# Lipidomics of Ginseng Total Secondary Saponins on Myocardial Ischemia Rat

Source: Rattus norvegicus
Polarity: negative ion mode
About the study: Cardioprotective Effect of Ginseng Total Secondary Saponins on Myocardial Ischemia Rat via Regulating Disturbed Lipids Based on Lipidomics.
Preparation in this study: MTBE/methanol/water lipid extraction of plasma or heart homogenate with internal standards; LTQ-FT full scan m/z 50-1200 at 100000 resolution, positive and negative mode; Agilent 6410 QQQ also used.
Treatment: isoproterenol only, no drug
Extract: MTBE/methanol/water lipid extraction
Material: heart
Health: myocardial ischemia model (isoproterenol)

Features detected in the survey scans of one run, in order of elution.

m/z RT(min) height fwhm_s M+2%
923.817 10.86 1.1e3 8 -
924.385 10.86 9.8e2 15 -
924.343 10.86 8.9e2 9 -
536.373 10.88 3.2e3 4 -
961.462 10.90 3.3e3 11 -
461.746 10.91 1.7e3 4 -
588.331 10.91 1.7e3 16 -
533.362 10.93 4.0e3 5 -
562.389 10.93 2.6e3 9 -
712.398 10.95 2.5e3 5 -
603.270 10.95 1.9e3 5 -
826.541 10.95 1.7e3 8 -
949.523 10.97 5.9e3 10 -
918.495 10.97 2.9e3 15 -
893.496 10.99 2.5e3 10 -
758.440 10.99 1.8e3 4 -
772.455 11.01 8.4e3 10 -
973.524 11.01 2.6e3 14 -
923.451 11.01 2.5e3 5 -
762.427 11.02 9.5e3 5 -
921.492 11.02 7.0e3 9 -
899.507 11.02 4.8e3 9 -
835.454 11.02 3.2e3 5 -
611.380 11.06 4.8e3 4 -
726.449 11.08 6.3e3 9 -
587.238 11.12 1.6e3 16 -
883.452 11.13 4.5e3 8 -
844.512 11.13 1.9e3 5 -
971.507 11.15 4.4e3 11 -
947.508 11.19 7.0e3 16 -
791.491 11.19 5.5e3 8 -
868.453 11.19 4.3e3 4 -
413.279 11.19 2.3e3 14 -
897.491 11.21 1.3e4 7 -
744.423 11.21 1.3e4 5 -
477.326 11.21 9.3e3 4 -
949.672 11.21 6.0e3 16 -
895.472 11.21 5.4e3 5 -
677.498 11.21 5.3e3 4 -
600.390 11.21 4.5e3 12 -
904.575 11.21 3.7e3 11 -
627.409 11.21 2.8e3 16 -
426.788 11.21 2.2e3 10 -
912.488 11.22 1.2e4 10 -
855.584 11.22 8.2e3 9 -
742.500 11.22 7.9e3 14 -
811.454 11.22 5.4e3 9 -
571.343 11.22 4.4e3 5 -
762.513 11.22 4.0e3 7 -
875.600 11.22 2.4e3 5 -
989.673 11.22 2.4e3 4 -
951.538 11.22 2.1e3 8 -
966.662 11.24 1.2e4 8 -
942.642 11.24 3.7e3 4 -
925.484 11.24 2.1e3 7 -
736.479 11.24 1.9e3 7 -
852.457 11.26 1.3e4 5 27
923.228 11.26 1.1e3 4 -
713.442 11.26 1.1e3 13 -
461.759 11.28 6.6e3 7 -
1081.465 11.28 5.6e3 7 -
930.473 11.28 4.7e3 5 -
948.510 11.28 3.4e3 17 -
859.451 11.28 3.4e3 8 -
961.462 11.28 3.1e3 5 -
923.770 11.28 1.9e3 4 -
924.119 11.28 1.2e3 4 -
924.157 11.28 1.1e3 5 -
923.245 11.28 9.8e2 4 -
949.501 11.30 3.7e3 4 -
923.260 11.30 1.6e3 4 -
923.800 11.30 1.3e3 5 -
924.383 11.30 1.0e3 4 -
944.429 11.32 2.2e3 9 -
901.521 11.32 1.9e3 5 -
806.413 11.32 1.9e3 16 -
889.494 11.33 2.6e3 5 -
865.423 11.33 2.4e3 15 -
863.872 11.35 3.5e3 12 -
863.792 11.35 3.4e3 14 -
864.825 11.35 2.3e3 10 -
864.852 11.35 1.9e3 12 -
864.860 11.35 1.8e3 16 -
862.937 11.35 1.8e3 6 -
857.199 11.35 1.7e3 7 -
432.234 11.35 1.6e3 18 -
862.249 11.35 1.1e3 7 -
885.530 11.35 1.1e3 15 -
864.571 11.37 7.1e3 14 -
800.486 11.37 6.7e3 5 -
914.504 11.37 5.4e3 9 -
863.710 11.37 4.8e3 11 -
864.634 11.37 4.5e3 13 -
885.417 11.37 4.5e3 18 -
863.802 11.37 4.0e3 13 -
863.755 11.37 3.8e3 11 -
863.908 11.37 3.2e3 13 -
831.459 11.37 3.2e3 18 -
863.166 11.37 3.1e3 12 55
863.144 11.37 3.0e3 11 56
